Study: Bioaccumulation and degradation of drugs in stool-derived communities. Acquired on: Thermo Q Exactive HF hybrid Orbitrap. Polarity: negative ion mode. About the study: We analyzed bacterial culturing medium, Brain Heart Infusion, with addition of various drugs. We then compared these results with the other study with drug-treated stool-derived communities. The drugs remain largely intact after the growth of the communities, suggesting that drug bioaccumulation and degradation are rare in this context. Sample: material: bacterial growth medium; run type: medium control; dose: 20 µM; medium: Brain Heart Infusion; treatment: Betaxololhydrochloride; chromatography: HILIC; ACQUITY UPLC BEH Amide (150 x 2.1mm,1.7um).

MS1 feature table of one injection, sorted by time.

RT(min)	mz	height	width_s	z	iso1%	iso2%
0.79	434.197	1.3e5	3	-	-	-
0.80	255.135	5.6e5	5	-	-	-
0.80	317.125	3.1e5	4	-	-	-
0.80	293.055	1.6e5	5	-	-	-
0.80	205.017	1.4e5	3	-	-	-
0.80	193.053	1.4e5	5	-	-	-
0.80	376.157	8.7e5	3	1	27	-
0.80	121.029	3.7e5	15	-	-	-
0.80	496.283	2.8e5	4	-	-	-
0.80	195.077	2.6e5	4	-	-	-
0.80	246.078	2.6e5	7	-	-	-
0.80	154.050	2.3e5	5	-	-	-
0.80	100.003	2.1e5	11	-	-	-
0.80	245.049	1.8e5	3	-	-	-
0.80	212.093	1.6e5	9	-	-	-
0.80	134.060	1.4e5	3	-	-	-
0.80	315.156	1.3e5	5	-	-	-
0.81	309.101	1.1e6	4	1	18	-
0.81	389.154	9.5e5	3	1	13	-
0.81	329.013	7.8e5	5	-	-	-
0.81	153.041	6.5e5	3	-	-	-
0.81	219.059	6.3e5	3	1	21	38
0.81	232.119	6.2e5	3	-	-	-
0.81	197.056	4.3e5	2	-	-	-
0.81	138.055	4.0e5	13	-	-	-
0.81	283.008	3.3e5	6	-	-	-
0.81	156.030	3.2e5	2	-	-	-
0.81	467.097	3.2e5	3	-	-	-
0.81	184.080	2.7e5	4	-	-	-
0.81	509.209	2.6e5	3	-	-	-
0.81	169.017	2.4e5	3	-	-	-
0.81	491.252	2.4e5	3	-	-	-
0.81	290.107	2.4e5	5	-	-	-
0.81	420.182	2.3e5	5	-	-	-
0.81	370.016	2.3e5	4	-	-	-
0.81	240.088	2.2e5	3	-	-	-
0.81	157.050	2.2e5	2	-	-	-
0.81	394.198	2.0e5	3	-	-	-
0.81	274.094	1.9e5	13	-	-	-
0.81	308.955	1.8e5	5	-	-	-
0.81	94.029	1.8e5	4	-	-	-
0.81	183.780	1.8e5	4	-	-	-
0.81	228.087	1.8e5	5	-	-	-
0.81	241.041	1.6e5	5	-	-	-
0.81	376.063	1.4e5	5	-	-	-
0.81	311.125	1.4e5	5	-	-	-
0.81	173.002	1.4e5	15	-	-	-
0.81	181.069	1.4e5	10	-	-	-
0.82	84.950	1.0e6	6	-	-	-
0.82	301.141	9.9e5	4	1	16	-
0.82	374.144	8.8e5	4	1	22	-
0.82	295.109	7.2e5	3	-	-	-
0.82	251.070	6.6e5	6	-	-	-
0.82	201.088	5.5e5	5	-	-	-
0.82	362.141	4.8e5	3	1	34	-
0.82	410.210	4.1e5	3	-	-	-
0.82	248.060	4.1e5	4	-	-	-
0.82	324.010	4.0e5	4	-	-	-
0.82	366.166	3.2e5	4	-	-	-
0.82	233.012	3.2e5	5	-	-	-
0.82	266.115	3.1e5	3	-	-	-
0.82	297.075	3.1e5	4	-	-	-
0.82	441.168	2.8e5	3	-	-	-
0.82	372.182	2.3e5	3	-	-	-
0.82	179.038	2.2e5	5	-	-	-
0.82	281.114	1.9e5	2	-	-	-
0.82	157.014	1.8e5	5	-	-	-
0.82	282.019	1.7e5	2	-	-	-
0.82	182.388	1.7e5	5	-	-	-
0.82	127.997	1.6e5	7	-	-	-
0.82	267.010	1.5e5	18	-	-	-
0.82	187.061	1.5e5	7	-	-	-
0.82	415.167	1.5e5	4	-	-	-
0.82	134.864	1.5e5	7	-	-	-
0.82	261.059	1.4e5	3	-	-	-
0.82	284.134	1.3e5	5	-	-	-
0.82	216.087	1.3e6	7	1	10	-
0.82	480.172	1.1e6	3	1	22	-
0.82	331.156	8.0e5	2	1	22	-
0.82	243.135	7.4e5	5	1	15	-
0.82	112.016	5.8e5	4	-	-	-
0.82	227.089	4.1e5	4	-	-	-
0.82	325.141	3.4e5	7	-	-	-
0.82	257.078	3.1e5	5	-	-	-
0.82	232.028	2.8e5	3	-	-	-
0.82	269.151	2.5e5	8	-	-	-
0.82	427.225	2.3e5	2	-	-	-
0.82	413.209	2.2e5	4	-	-	-
0.82	246.044	1.7e5	9	-	-	-
0.82	289.121	1.6e5	13	-	-	-
0.82	218.997	1.6e5	6	-	-	-
0.82	250.083	1.4e5	2	-	-	-
0.82	79.956	1.4e5	6	-	-	-
0.82	103.003	1.3e5	11	-	-	-
0.83	151.006	8.3e5	5	-	-	-
0.83	425.209	5.6e5	5	-	-	-
0.83	246.991	3.6e5	2	-	-	-
0.83	189.040	3.6e5	5	-	-	-
0.83	328.157	3.5e5	4	-	-	-
0.83	303.099	3.1e5	5	-	-	-
0.83	171.029	3.1e5	3	-	-	-
0.83	315.922	2.3e5	5	-	-	-
0.83	229.083	2.0e5	6	-	-	-
0.83	179.034	2.0e5	4	-	-	-
0.83	215.053	1.9e5	2	-	-	-
0.83	354.082	1.7e5	5	-	-	-
0.83	446.292	1.7e5	4	-	-	-
0.83	285.146	1.4e5	13	-	-	-
0.83	192.023	1.4e5	9	-	-	-
0.83	273.146	1.4e5	6	-	-	-
0.83	154.087	1.4e5	5	-	-	-
0.83	150.055	1.3e5	7	-	-	-
0.84	229.119	1.4e6	9	1	11	-
0.84	115.039	1.2e6	6	-	-	-
0.84	342.204	1.1e6	6	1	18	-
0.84	389.052	6.3e5	8	-	-	-
0.84	194.045	4.5e5	6	-	-	-
0.84	257.067	4.5e5	7	-	-	-
0.84	424.225	4.2e5	2	-	-	-
0.84	200.056	4.2e5	3	-	-	-
0.84	217.065	3.4e5	3	-	-	-
0.84	119.036	3.1e5	3	-	-	-
0.84	256.950	2.9e5	4	-	-	-
0.84	72.774	2.0e5	3	-	-	-
0.84	230.067	1.8e5	5	-	-	-
0.84	247.109	1.8e5	5	-	-	-
0.84	72.775	1.8e5	3	-	-	-
0.84	316.119	1.6e5	5	-	-	-
0.84	439.257	1.6e5	10	-	-	-
0.84	397.120	1.3e5	3	-	-	-
0.84	332.059	8.0e5	5	1	11	38
0.84	283.130	6.8e5	11	-	-	-
0.84	425.173	6.3e5	3	-	-	-
0.84	262.097	4.1e5	5	-	-	-
0.84	357.167	3.8e5	8	-	-	-
0.84	148.043	3.0e5	8	-	-	-
0.84	456.195	2.5e5	4	-	-	-
0.84	444.156	2.2e5	2	-	-	-
0.84	467.081	2.1e5	3	-	-	-
0.84	303.131	1.6e5	5	-	-	-
0.84	234.061	1.5e5	3	-	-	-
0.84	297.109	1.3e5	7	-	-	-
0.85	194.996	6.7e5	6	-	-	-
0.85	173.062	4.9e5	5	-	-	-
0.85	186.077	4.4e5	10	-	-	-
0.85	215.067	3.0e5	4	-	-	-
0.85	239.997	1.8e5	5	-	-	-
0.85	335.126	1.6e5	3	-	-	-
0.85	286.177	1.6e5	5	-	-	-
0.86	231.077	9.8e5	6	1	16	-
0.86	254.067	5.9e5	3	-	-	-
0.86	102.019	3.2e5	5	-	-	-
0.86	432.145	2.2e5	2	-	-	-
0.86	199.072	2.2e5	8	-	-	-
0.86	149.024	2.1e5	5	-	-	-
0.86	304.048	1.8e5	5	-	-	-
0.86	308.081	1.7e5	6	-	-	-
0.86	412.082	1.7e5	2	-	-	-
0.86	359.078	1.6e5	3	-	-	-
0.86	173.926	1.5e5	5	-	-	-
0.86	325.119	1.3e6	6	1	15	-
0.86	134.046	8.7e5	5	-	-	-
0.86	182.045	5.7e5	8	-	-	-
0.86	288.109	2.9e5	8	-	-	-
0.86	237.088	2.2e5	3	-	-	-
0.86	601.159	2.1e5	4	-	-	-
0.86	113.008	2.0e5	9	-	-	-
0.86	361.096	1.5e5	6	-	-	-
0.86	371.125	1.3e5	7	-	-	-
0.87	129.019	4.1e5	7	-	-	-
0.87	296.082	3.9e5	5	-	-	-
0.87	243.081	3.2e5	3	-	-	-
0.87	75.008	2.9e5	11	-	-	-
0.87	168.066	2.6e5	7	-	-	-
0.87	432.181	1.7e5	5	-	-	-
0.88	538.209	6.5e5	4	1	25	-
0.88	304.079	3.2e5	6	-	-	-
0.88	143.046	1.9e5	7	-	-	-
0.88	89.004	1.7e5	4	-	-	-
0.88	242.093	1.5e5	5	-	-	-
0.89	272.125	7.5e5	5	-	-	-
0.89	135.010	2.3e5	5	-	-	-
0.89	567.247	1.7e5	4	-	-	-
0.89	468.247	1.1e6	5	1	22	-
0.89	318.110	9.0e5	5	1	22	-
0.89	253.083	4.0e5	6	-	-	-
0.89	80.964	3.4e5	3	-	-	-
0.89	105.016	1.7e5	3	-	-	-
0.89	160.935	1.3e5	5	-	-	-
0.90	272.104	1.2e6	5	1	19	-
0.90	180.066	1.1e6	19	-	-	-
0.90	169.061	9.8e5	5	-	-	-
0.90	277.060	8.9e5	6	1	14	32
0.90	341.044	8.9e5	5	1	17	-
0.90	355.076	4.7e5	3	-	-	-
0.90	127.039	3.1e5	8	-	-	-
0.90	325.044	2.4e5	5	-	-	-
0.90	306.110	1.6e5	4	-	-	-
0.91	260.104	1.4e6	6	1	16	-
0.91	286.141	9.8e5	5	1	12	-
0.91	483.211	7.9e5	4	1	26	-
0.91	219.077	7.2e5	5	-	-	-
0.91	114.019	6.2e5	6	-	-	-
0.91	197.129	6.1e5	4	-	-	-
0.91	60.280	5.4e5	5	-	-	-
0.91	514.231	5.2e5	4	1	29	-
0.91	276.113	3.8e5	10	-	-	-
0.91	181.098	3.7e5	5	-	-	-
0.91	204.087	2.4e5	4	-	-	-
0.91	181.061	1.9e5	11	-	-	-
0.91	386.193	1.7e5	6	-	-	-
0.91	169.014	1.6e5	3	-	-	-
0.91	386.120	1.5e5	2	-	-	-
0.91	82.953	1.5e6	3	-	-	-
0.91	309.109	1.3e6	5	1	16	-
0.91	275.104	1.2e6	4	-	-	-
0.91	482.262	9.3e5	4	1	32	-
0.91	143.034	7.1e5	5	-	-	-
0.91	60.279	5.3e5	5	-	-	-
0.91	142.050	3.6e5	12	-	-	-
0.91	301.084	3.1e5	4	-	-	-
0.91	517.231	2.7e5	3	-	-	-
0.91	207.054	2.7e5	3	-	-	-
0.91	477.246	2.4e5	4	-	-	-
0.91	537.166	2.1e5	4	-	-	-
0.91	99.044	1.8e5	5	-	-	-
0.91	478.220	1.8e5	3	-	-	-
0.91	274.130	1.7e5	11	-	-	-
0.91	779.293	1.7e5	3	-	-	-
0.91	242.175	1.5e5	4	-	-	-
0.91	279.093	1.3e5	3	-	-	-
0.92	61.987	1.2e6	7	-	-	-
0.92	186.040	9.7e5	6	-	-	-
0.92	505.230	9.1e5	4	1	34	-
0.92	263.104	6.5e5	8	-	-	-
0.92	271.096	5.1e5	5	-	-	-
0.92	277.096	4.8e5	5	-	-	-
0.92	206.941	4.3e5	5	-	-	-
0.92	248.078	3.3e5	6	-	-	-
0.92	119.034	3.1e5	3	-	-	-
0.92	147.100	2.6e5	2	-	-	-
0.92	502.231	2.6e5	4	-	-	-
0.92	181.017	2.5e5	5	-	-	-
0.92	271.040	2.5e5	8	-	-	-
0.92	169.098	2.1e5	5	-	-	-
0.92	340.188	1.8e5	9	-	-	-
0.92	235.072	1.3e5	8	-	-	-
0.93	208.992	1.2e6	6	-	-	-
0.93	331.115	1.0e6	2	-	-	-
0.93	190.076	9.5e5	3	-	-	-
0.93	171.946	3.1e5	4	-	-	-
0.93	362.136	2.8e5	2	-	-	-
0.93	172.007	2.7e5	4	-	-	-
0.93	223.109	1.9e5	6	-	-	-
0.93	242.117	4.4e5	5	-	-	-
0.93	114.055	3.7e5	9	-	-	-
0.93	79.956	3.1e5	5	-	-	-
0.93	213.124	2.8e5	4	-	-	-
0.93	386.157	2.5e5	7	-	-	-
0.93	208.010	1.7e5	2	-	-	-
0.93	426.245	1.5e5	7	-	-	-
0.94	331.151	1.5e6	3	-	-	-
0.94	173.045	1.5e6	9	-	-	-
0.94	181.050	1.3e6	5	-	-	-
0.94	202.072	9.5e5	7	-	-	-
0.94	385.071	6.3e5	3	-	-	-
0.94	157.011	4.9e5	5	-	-	-
0.94	241.047	4.3e5	3	-	-	-
0.94	350.136	3.4e5	4	-	-	-
0.94	273.092	2.7e5	3	-	-	-
0.94	226.109	2.5e5	7	-	-	-
0.94	238.049	1.9e5	3	-	-	-
0.94	242.049	1.5e5	2	-	-	-
0.94	230.067	1.4e5	3	-	-	-
0.95	460.231	1.0e6	2	-	-	-
0.95	158.045	9.2e5	9	-	-	-
0.95	156.030	7.6e5	2	-	-	-
0.95	89.260	6.5e5	5	-	-	-
0.95	88.788	6.5e5	5	-	-	-
0.95	247.099	5.9e5	4	-	-	-
0.95	316.152	5.6e5	2	-	-	-
0.95	210.016	5.0e5	11	-	-	-
0.95	159.029	4.7e5	14	-	-	-
0.95	245.984	4.4e5	4	-	-	-
0.95	80.964	4.1e5	3	-	-	-
0.95	140.035	4.1e5	8	-	-	-
0.95	198.023	3.9e5	4	-	-	-
0.95	152.986	3.8e5	7	-	-	-
0.95	276.055	3.2e5	10	-	-	-
0.95	201.088	2.8e5	2	-	-	-
0.95	259.001	2.6e5	7	-	-	-
0.95	253.093	2.4e5	2	-	-	-
0.95	227.104	1.8e5	4	-	-	-
0.95	103.003	1.6e5	3	-	-	-
0.95	179.056	1.4e6	3	-	-	-
0.95	115.020	1.1e6	5	-	-	-
0.95	332.096	1.1e6	3	-	-	-
0.95	254.080	1.0e6	4	-	-	-
0.95	316.121	9.2e5	4	-	-	-
0.95	94.994	8.9e5	5	-	-	-
0.95	363.141	6.9e5	2	-	-	-
0.95	308.135	6.8e5	2	-	-	-
0.95	287.125	6.5e5	12	-	-	-
0.95	256.077	4.5e5	3	-	-	-
0.95	128.071	4.1e5	5	-	-	-
0.95	318.137	3.7e5	2	-	-	-
0.95	175.061	3.4e5	6	-	-	-
0.95	184.097	3.2e5	5	-	-	-
0.95	144.959	3.2e5	3	-	-	-
0.95	214.072	3.2e5	3	-	-	-
0.95	112.963	3.2e5	18	-	-	-
0.95	211.008	3.1e5	19	-	-	-
0.95	395.149	3.0e5	5	-	-	-
0.95	229.952	3.0e5	3	-	-	-
0.95	114.024	2.9e5	3	-	-	-
0.95	159.007	2.9e5	7	-	-	-
0.95	269.115	2.9e5	18	-	-	-
0.95	191.014	2.9e5	2	-	-	-
0.95	299.079	2.6e5	6	-	-	-
0.95	161.026	2.5e5	2	-	-	-
0.95	138.019	2.4e5	7	-	-	-
0.95	315.028	2.4e5	3	-	-	-
0.96	330.167	1.4e6	4	1	19	-
0.96	186.045	1.1e6	4	-	-	-
0.96	281.099	9.5e5	4	-	-	-
0.96	323.007	8.2e5	2	-	-	-
0.96	160.061	8.0e5	4	-	-	-
0.96	278.981	4.6e5	2	-	-	-
0.96	245.085	4.5e5	8	-	-	-
0.96	182.118	4.5e5	8	-	-	-
0.96	415.220	4.3e5	4	-	-	-
0.96	71.013	4.0e5	5	-	-	-
0.96	88.040	3.4e5	5	-	-	-
0.96	231.967	3.2e5	2	-	-	-
0.96	255.026	3.2e5	6	-	-	-
0.96	127.000	3.1e5	5	-	-	-
0.96	482.213	2.0e5	2	-	-	-
0.96	330.118	2.0e5	2	-	-	-
0.96	260.078	1.9e5	6	-	-	-
0.96	239.015	1.9e5	4	-	-	-
0.96	217.012	1.8e5	4	-	-	-
0.96	221.024	1.3e5	3	-	-	-
0.97	87.008	1.1e6	4	-	-	-
0.97	290.034	6.0e5	5	-	-	-
0.97	146.082	2.9e5	3	-	-	-
0.97	302.065	2.8e5	3	-	-	-
0.97	92.995	2.3e5	6	-	-	-
0.97	155.034	2.1e5	5	-	-	-
0.98	99.925	4.3e5	4	-	-	-
0.98	298.177	2.6e5	13	-	-	-
0.98	241.973	2.5e5	3	-	-	-
0.98	170.082	2.4e5	6	-	-	-
0.98	260.970	1.1e6	4	-	-	-
0.98	98.024	8.4e5	3	-	-	-
0.98	392.204	7.8e5	5	-	-	-
0.98	263.125	7.1e5	3	-	-	-
0.98	258.008	3.0e5	6	-	-	-
0.98	355.020	2.9e5	5	-	-	-
0.99	135.026	3.5e5	8	-	-	-
1.00	354.204	1.3e6	14	-	-	-
1.00	209.070	4.1e5	6	-	-	-
1.00	273.017	3.5e5	14	-	-	-
1.00	321.167	3.0e5	5	-	-	-
1.00	130.992	2.2e5	7	-	-	-
1.00	286.970	1.9e5	3	-	-	-
1.00	409.246	1.3e6	13	-	-	-
1.00	341.088	5.0e5	5	-	-	-
1.00	390.180	4.2e5	15	-	-	-
1.01	131.090	5.7e5	7	-	-	-
1.01	345.039	3.5e5	6	-	-	-
1.02	216.944	1.4e6	6	-	-	-
1.02	165.022	5.6e5	11	-	-	-
1.02	98.990	3.1e5	6	-	-	-
1.02	122.975	2.5e5	12	-	-	-
1.02	502.288	2.4e5	2	-	-	-
1.02	235.046	7.1e5	4	-	-	-
1.02	220.065	6.3e5	14	-	-	-
1.02	350.139	4.4e5	3	-	-	-
1.02	274.120	4.3e5	10	-	-	-
1.02	313.102	3.6e5	4	-	-	-
1.03	231.012	8.2e5	6	-	-	-
1.03	128.931	7.8e5	7	-	-	-
1.03	347.193	6.3e5	4	-	-	-
1.03	118.045	5.4e5	7	-	-	-
1.03	236.089	4.2e5	3	-	-	-
1.03	449.205	3.6e5	2	-	-	-
1.04	116.664	9.8e5	4	-	-	-
1.04	117.375	9.6e5	5	-	-	-
1.04	472.230	6.0e5	5	-	-	-
1.04	73.040	4.9e5	6	-	-	-
1.04	273.002	4.6e5	5	-	-	-
1.04	73.018	3.1e5	3	-	-	-
1.04	80.964	2.9e5	4	-	-	-
1.04	206.915	2.8e5	4	-	-	-
1.04	269.034	2.8e5	12	-	-	-
1.04	355.207	2.8e5	15	-	-	-
1.04	345.094	4.4e5	5	-	-	-
1.04	271.963	3.7e5	4	-	-	-
1.04	185.006	3.2e5	8	-	-	-
1.04	446.214	2.9e5	5	-	-	-
